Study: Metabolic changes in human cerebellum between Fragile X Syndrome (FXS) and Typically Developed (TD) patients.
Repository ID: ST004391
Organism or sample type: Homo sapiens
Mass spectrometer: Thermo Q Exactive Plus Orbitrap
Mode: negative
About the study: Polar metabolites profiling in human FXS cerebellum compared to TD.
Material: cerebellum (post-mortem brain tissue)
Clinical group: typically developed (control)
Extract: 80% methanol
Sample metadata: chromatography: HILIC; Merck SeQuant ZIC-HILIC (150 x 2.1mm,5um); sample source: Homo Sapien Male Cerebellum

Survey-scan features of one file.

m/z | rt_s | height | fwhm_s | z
146.965 | 514 | 6.6e4 | 10 | -
404.105 | 514 | 5.7e4 | 10 | 1
189.053 | 514 | 4.5e4 | 13 | -
135.894 | 514 | 4.3e4 | 33 | -
82.029 | 514 | 3.9e4 | 29 | -
118.932 | 514 | 3.8e4 | 19 | -
138.909 | 514 | 2.9e4 | 7 | -
95.984 | 514 | 2.9e4 | 26 | -
232.020 | 514 | 2.8e4 | 6 | -
183.967 | 514 | 2.8e4 | 10 | -
272.884 | 514 | 2.7e4 | 18 | -
273.034 | 514 | 4.0e4 | 9 | -
100.932 | 515 | 2.2e5 | 6 | -
170.045 | 515 | 2.1e5 | 13 | -
161.056 | 515 | 1.9e5 | 13 | -
154.061 | 515 | 1.4e5 | 9 | -
80.010 | 515 | 4.6e4 | 32 | -
231.060 | 516 | 3.8e4 | 6 | -
315.025 | 516 | 2.5e4 | 7 | -
225.099 | 517 | 1.5e5 | 10 | 1
296.942 | 517 | 8.3e4 | 16 | -
260.982 | 517 | 6.2e4 | 9 | -
285.988 | 517 | 1.1e5 | 10 | -
357.092 | 517 | 3.0e4 | 7 | -
195.905 | 518 | 1.6e5 | 16 | -
328.059 | 518 | 1.3e5 | 9 | 1
159.970 | 518 | 1.2e5 | 7 | -
203.960 | 518 | 1.2e5 | 13 | -
261.073 | 518 | 1.1e5 | 7 | -
216.853 | 518 | 1.0e5 | 10 | -
141.959 | 518 | 9.3e4 | 9 | -
166.028 | 518 | 8.4e4 | 9 | -
273.071 | 518 | 5.4e4 | 4 | -
192.911 | 518 | 5.3e4 | 17 | -
325.025 | 518 | 5.1e4 | 7 | -
302.073 | 518 | 4.7e4 | 7 | -
282.066 | 518 | 4.7e4 | 17 | -
231.023 | 518 | 4.3e4 | 3 | -
96.976 | 518 | 4.0e4 | 39 | -
264.998 | 518 | 3.8e4 | 7 | -
